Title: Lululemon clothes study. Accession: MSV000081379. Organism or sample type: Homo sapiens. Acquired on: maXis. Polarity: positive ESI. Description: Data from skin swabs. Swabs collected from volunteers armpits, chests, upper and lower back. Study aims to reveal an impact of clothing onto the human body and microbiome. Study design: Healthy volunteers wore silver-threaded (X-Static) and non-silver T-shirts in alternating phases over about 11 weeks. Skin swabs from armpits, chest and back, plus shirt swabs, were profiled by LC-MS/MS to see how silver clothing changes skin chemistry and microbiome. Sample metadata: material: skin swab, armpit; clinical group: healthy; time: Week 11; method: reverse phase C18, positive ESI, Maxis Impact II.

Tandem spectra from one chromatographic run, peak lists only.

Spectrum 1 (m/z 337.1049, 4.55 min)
<mz>337.1066 163.1425 179.1049 151.1150 157.0924 217.7782 149.0510 177.0957 95.0856 279.1155 335.1754 295.1565 319.1942 335.2332 159.0805 161.0609 123.1039 190.0779 196.1829 301.0775 220.1327 317.1896 95.0099 320.1509 301.2191 319.1611 328.2473 331.9669</mz>
<h>100 35 31 30 30 29 27 26 24 24 24 23 23 23 23 23 22 22 22 22 21 21 18 18 17 17 15 15</h>

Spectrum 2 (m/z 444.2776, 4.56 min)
<mz>444.2800 305.2495 323.2593 429.2485 287.2356 173.1315 269.2290 125.0963 133.1009 279.1244 398.2838 241.1409 269.2011 193.0855 192.1486 167.1093 324.2647 203.0540 189.1623 203.1221 243.1068 257.1642 127.0798 98.1097 259.1555 269.1756 277.0703 109.1047</mz>
<h>100 52 38 27 23 22 20 16 14 14 13 13 13 13 12 12 12 11 11 11 11 11 11 10 10 10 10 10</h>

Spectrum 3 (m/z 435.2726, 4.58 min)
<mz>435.2756 245.1340 196.1247 433.2546 405.7216 432.2388 155.0898 321.1750 417.2913 193.1151 289.0917 417.2191 104.1064 161.0612 399.2286 417.2546 423.1862 406.2954 154.0944 319.1830 201.1063 427.1653 151.1079 187.1409 227.1242 260.1364 401.2533 229.1245</mz>
<h>100 28 17 17 16 16 15 15 15 15 14 14 13 13 13 13 13 12 12 12 12 12 11 11 11 11 11 11</h>

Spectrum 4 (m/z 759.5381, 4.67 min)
<mz>240.2324 343.2931 344.3008 241.2343 251.1597 273.1123 756.8378 365.2736 154.0914 495.2909 135.0813 161.1339 181.0822 209.1513 340.2135 192.0982 463.2426 184.0690 545.3868 321.1239 502.2602 706.5482 756.5968 125.0959 344.3695 478.2439 321.1845 339.1014</mz>
<h>100 71 21 19 13 13 13 12 12 12 11 11 11 11 11 10 10 10 10 9 9 9 9 9 9 9 9 9</h>

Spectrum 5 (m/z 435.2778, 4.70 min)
<mz>435.2790 433.2719 415.2308 245.1357 418.2518 399.2325 335.1900 227.1254 259.0871 273.1494 109.1005 293.0804 366.2568 119.0829 125.1052 272.2418 95.0858 198.8000 229.1377 315.1764 353.1251 383.1714 276.0833 397.1589 169.1000 173.0984 184.1075 241.1967</mz>
<h>100 27 25 24 23 20 19 17 17 17 17 17 17 17 16 16 15 15 15 15 15 15 14 14 14 14 14 14</h>

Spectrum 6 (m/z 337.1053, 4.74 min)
<mz>337.1041 335.2207 259.1796 284.2156 179.1395 101.0546 219.0997 295.1393 243.0462 276.1158 109.0691 335.1857 329.0740 211.0944 222.0799 167.1038 224.1336 320.2043 178.1254 223.1300 272.1887 227.1310 185.0920 183.0683 186.0768 301.0808 267.1883 293.1754</mz>
<h>100 41 19 19 18 16 15 15 14 14 14 14 13 12 12 11 11 11 11 11 11 10 10 9 9 9 8 8</h>

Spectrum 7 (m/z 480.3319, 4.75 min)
<mz>480.3332 170.1060 244.2244 167.0678 181.1013 463.1964 260.1520 182.1195 124.0825 145.1029 99.0825 155.1094 163.1146 352.2345 414.2914 139.0499 157.0525 415.3037 133.1237 146.0989 415.2225 91.0552 100.0801 129.0583 144.0799 177.1222 204.0875 293.1687</mz>
<h>100 11 10 9 9 9 9 9 8 8 8 8 8 8 8 8 8 8 8 8 8 7 7 7 7 7 7 7</h>

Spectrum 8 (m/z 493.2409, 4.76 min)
<mz>493.2409 475.2403 491.2556 317.1613 457.3091 159.1182 455.3437 110.0739 329.0959 460.3549 197.0095 147.1148 191.1365 202.1155 205.1248 267.1169 358.1909 126.0647 173.0694 388.7499 413.2082 440.3202 477.3221 179.0889 227.1671 239.1286 307.2004 393.2430</mz>
<h>100 32 32 24 23 21 20 19 19 19 18 18 18 18 18 18 18 17 17 17 17 17 17 16 16 16 16 16</h>

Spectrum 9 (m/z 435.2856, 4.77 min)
<mz>435.2836 139.0485 433.2543 433.2179 414.3187 121.0396 200.0938 417.2750 127.1090 377.2613 122.0414 415.3114 109.1047 125.0991 217.0856 149.0634 291.0759 337.1508 153.0899 189.1267 175.1561 255.1721 261.2267 367.1607 244.1812 263.1644 403.2544 418.2274</mz>
<h>100 50 14 11 11 9 8 8 8 8 8 8 7 7 7 7 7 7 7 7 6 6 6 6 6 6 6 6</h>

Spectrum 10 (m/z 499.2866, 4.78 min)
<mz>499.2839 205.1594 372.6801 129.0133 235.1301 251.1322 497.2711 119.0876 482.2782 473.1941 478.2762 94.0768 432.2098 153.0899 187.1110 267.1616 376.9635 461.2191 163.0233 259.1480 293.1478 329.2048 402.1793 465.3192 96.0553 126.1275 317.2541 378.2638</mz>
<h>100 41 28 26 26 26 26 25 25 24 23 23 23 22 22 22 22 22 21 21 20 20 20 20 20 20 20 20</h>

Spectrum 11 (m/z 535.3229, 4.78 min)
<mz>535.3211 533.2916 104.1077 184.0761 337.1085 417.2262 107.0860 209.1291 215.0336 249.1496 337.1362 351.2555 365.1335 499.3046 506.3361 518.9384 269.1423 279.1631 309.1902 221.0856 267.1563 306.9915 514.3395 196.1275 474.7202 485.2611 532.3204 160.0720</mz>
<h>100 81 80 67 55 52 51 49 49 49 49 49 49 49 49 49 48 48 48 46 46 46 46 45 45 45 45 43</h>

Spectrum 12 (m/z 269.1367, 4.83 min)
<mz>269.1360 253.1905 248.0768 151.1150 207.2168 135.0770 184.0762 195.1189 251.2044 206.1501 184.1370 210.1177 151.0807 255.1017 163.1120 215.1706 253.2285 131.0865 189.1264 235.1694 251.1571 95.0856 97.0689 113.0926 155.1069</mz>
<h>100 16 11 10 10 9 9 9 9 8 8 8 7 7 7 7 7 6 6 6 6 6 5 5 5</h>

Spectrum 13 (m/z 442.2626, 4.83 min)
<mz>442.2634 440.3025 440.3361 151.1248 139.0591 177.1408 236.1661 424.7561 134.1020 187.1129 189.1292 247.0741 439.2426 440.7381 131.0843 226.1537 98.0662 367.2555 422.3789 183.1142 326.1725 349.2210 377.2568 426.2541 171.1257 219.0556 245.1353 270.1851</mz>
<h>100 33 33 21 18 18 17 16 16 16 16 16 16 16 15 15 14 14 14 14 14 14 14 14 13 13 13 13</h>

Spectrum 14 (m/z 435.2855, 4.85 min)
<mz>435.2861 139.0495 417.2737 141.1295 415.3045 183.1091 91.0420 418.2518 189.1322 260.1749 277.2194 433.2643 95.0625 193.1270 311.2350 179.0652 298.1651 119.0877 433.3141 137.0959 365.1676 425.1918 121.0534 125.0919 345.1509 417.2278 140.0521 335.1900</mz>
<h>100 38 17 16 10 9 9 9 8 8 7 7 7 7 7 7 7 6 6 6 6 6 6 6 6 6 6 6</h>

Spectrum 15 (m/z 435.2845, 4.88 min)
<mz>435.2788 433.2554 251.1669 97.1049 293.2140 233.0794 317.2150 125.0807 189.1179 249.1605 227.1181 236.2062 165.0894 215.1096 88.0738 152.0715 156.0759 297.2031 138.1051 175.1508 381.1509 118.0811 324.1926 104.0942 288.1748 331.1987 337.0302 419.2707</mz>
<h>100 56 35 34 34 32 32 31 31 30 29 29 28 28 28 28 28 28 27 27 27 26 26 25 25 25 25 25</h>

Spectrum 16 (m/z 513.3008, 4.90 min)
<mz>513.3016 511.2941 121.0993 269.1446 281.1089 297.1891 314.1470 359.1642 143.1067 153.1046 438.7172 100.0881 189.0909 254.1866 161.1318 167.1451 284.0648 308.2731 318.1340 343.1187 462.2885 175.1480 195.1051 205.1250 275.1540 479.2604 99.0567 127.0730</mz>
<h>100 36 35 35 33 33 33 32 31 31 31 30 30 30 29 29 29 29 29 29 29 28 28 28 28 28 27 27</h>

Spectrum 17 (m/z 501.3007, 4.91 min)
<mz>501.2954 305.2497 484.2820 483.2976 121.1005 199.1477 173.1302 135.0813 162.0213 295.2110 484.2547 306.2495 113.0754 131.0840 398.3173 207.1431 288.2400 315.2367 171.1098 269.2185 259.2412 323.2580 107.0856 93.0770 258.1607 445.2894 171.0342 252.0759</mz>
<h>100 20 15 12 11 10 10 9 9 8 8 8 6 6 6 6 6 6 6 6 6 6 5 5 5 5 5 5</h>

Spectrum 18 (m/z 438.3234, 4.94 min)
<mz>438.3200 436.2878 277.2144 179.1437 379.2463 139.0497 163.1603 99.0814 121.0946 332.2137 143.0847 327.2703 402.2664 95.0526 221.1562 207.1033 325.2344 392.2838 119.0871 160.1195 280.1612 422.2192 91.0532 145.1047 243.1580 261.2291 417.8643 152.0442</mz>
<h>100 13 10 8 7 7 7 6 6 6 6 6 6 5 5 5 5 5 5 5 5 5 5 5 5 5 5 5</h>

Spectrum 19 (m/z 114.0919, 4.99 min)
<mz>114.0917 114.0585</mz>
<h>100 20</h>

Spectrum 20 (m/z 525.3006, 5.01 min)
<mz>523.3483 507.2856 391.2431 410.1855 455.2628 491.7436 245.1433 251.1317 277.2156 146.1068 490.2521 294.1959 496.1918 97.1029 309.1510 141.1286 225.0887 317.0726 341.8838 491.3637 83.0871 113.0586 141.0931 203.1842 218.1634 331.0749 471.3539 95.0487</mz>
<h>100 75 70 70 70 68 66 66 66 64 64 62 62 60 60 58 58 58 58 58 57 57 57 57 57 57 57 55</h>

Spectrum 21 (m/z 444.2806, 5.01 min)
<mz>444.2785 442.3487 137.1307 131.0842 173.0798 153.0970 340.3223 163.1272 233.0856 173.1191 237.1218 317.1577 398.2464 197.1185 338.3067 381.2691 163.1527 258.2283 117.0659 184.1099 194.1187 161.0887 195.0576 257.1477 295.2146 355.2245 109.1169 133.0639</mz>
<h>100 88 32 31 26 24 24 22 21 20 20 20 19 19 19 19 18 18 18 18 18 17 17 17 17 17 16 16</h>

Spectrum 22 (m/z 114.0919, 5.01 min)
<mz>114.0913 113.0565 114.1156</mz>
<h>100 20 12</h>

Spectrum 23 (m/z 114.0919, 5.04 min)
<mz>114.0903 111.7556</mz>
<h>100 13</h>

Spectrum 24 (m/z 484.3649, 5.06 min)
<mz>484.3641 127.1139 242.1125 179.1075 139.1130 319.1859 410.2499 163.1501 389.2092 197.1212 145.0543 255.1715 274.0613 360.7204 139.0505 150.0934 216.1062 270.2307 99.0824 214.1638 281.2387 366.2790 151.1369 203.1841 237.1248 263.2381 267.1525 306.2585</mz>
<h>100 19 16 15 15 13 13 13 13 12 12 12 12 12 11 11 11 11 11 11 11 11 11 11 11 11 11 11</h>

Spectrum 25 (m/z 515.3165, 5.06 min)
<mz>515.3091 319.2642 273.2561 189.1633 513.3199 513.2836 253.1238 459.2913 94.0823 235.1357 218.1604 123.1171 251.1600 469.3109 211.1725 333.2452 213.1072 135.0491 291.2893 385.2014 443.3254 298.1817 318.6844 353.2292 263.0863 433.2776 482.3384 495.2561</mz>
<h>100 33 25 24 22 19 18 18 18 17 16 15 15 15 15 15 15 14 14 14 14 14 14 14 13 13 13 13</h>

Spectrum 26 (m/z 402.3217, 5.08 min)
<mz>402.3210 85.0286 400.2957 95.0856 312.6731 145.0477 303.1890 269.1712 213.1044 392.7493 147.0761 159.0755 249.1097 282.0209 135.1116 224.2128 231.0646 343.2180 365.2545 367.2507 115.0749 198.1908 286.2808 204.1236 205.1219 223.1919 370.3801 123.1128</mz>
<h>100 15 10 9 8 8 8 8 7 7 7 7 7 7 7 7 7 7 7 7 6 6 6 6 6 6 6 6</h>

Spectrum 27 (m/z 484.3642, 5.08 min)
<mz>484.3589 482.2904 167.1089 305.2453 281.2473 482.3473 307.1933 330.0828 469.2377 191.0951 99.0487 450.2584 149.1410 206.0985 279.0889 107.0808 157.1248 264.1146 290.2401 268.1039 139.1507 235.1694 251.1254 85.0290 105.0655 185.1002 207.0631 260.2515</mz>
<h>100 44 28 26 24 22 21 21 21 20 19 19 18 18 18 18 17 17 17 17 16 16 16 16 16 16 16 16</h>

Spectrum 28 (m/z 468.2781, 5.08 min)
<mz>468.2731 466.3507 243.1425 91.0532 159.0465 215.1471 245.1682 99.0249 101.0586 104.1083 200.0201 313.1416 143.0728 161.0356 363.2288 127.0773 165.1070 311.2520 409.3027 120.0889 181.1013 179.0729 257.1382 423.2606 233.0547 466.2223 241.1488 379.1700</mz>
<h>100 50 26 21 20 20 19 18 18 17 17 17 17 17 17 16 16 16 16 16 16 15 15 15 15 15 14 14</h>

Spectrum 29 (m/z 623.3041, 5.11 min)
<mz>623.3048 621.3757 437.2263 436.2046 621.3033 435.2015 610.0244 274.0450 419.2373 210.0888 449.2533 521.3265 159.0830 229.1735 95.0837 171.1048 221.0378 233.0942 268.1593 310.1744 513.2958 285.1061 375.2249 381.1697 395.1724 435.1452 280.2712 361.6971</mz>
<h>100 23 20 19 15 14 14 14 14 13 13 12 12 12 11 11 11 11 11 11 11 11 11 11 11 11 10 10</h>

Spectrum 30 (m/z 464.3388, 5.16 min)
<mz>464.3389 462.3275 189.1247 149.0883 85.0278 171.1156 291.1619 98.1022 105.0753 204.1488 161.1393 136.1142 273.1636 458.2403 138.0916 292.1346 283.1942 113.0614 208.2150 345.2720 387.2615 117.0708 201.1664 372.1894 414.2270 109.0655 205.1715 256.1314</mz>
<h>100 12 12 10 9 9 9 7 7 7 7 7 7 7 7 7 6 6 6 6 6 6 6 6 6 6 6 6</h>
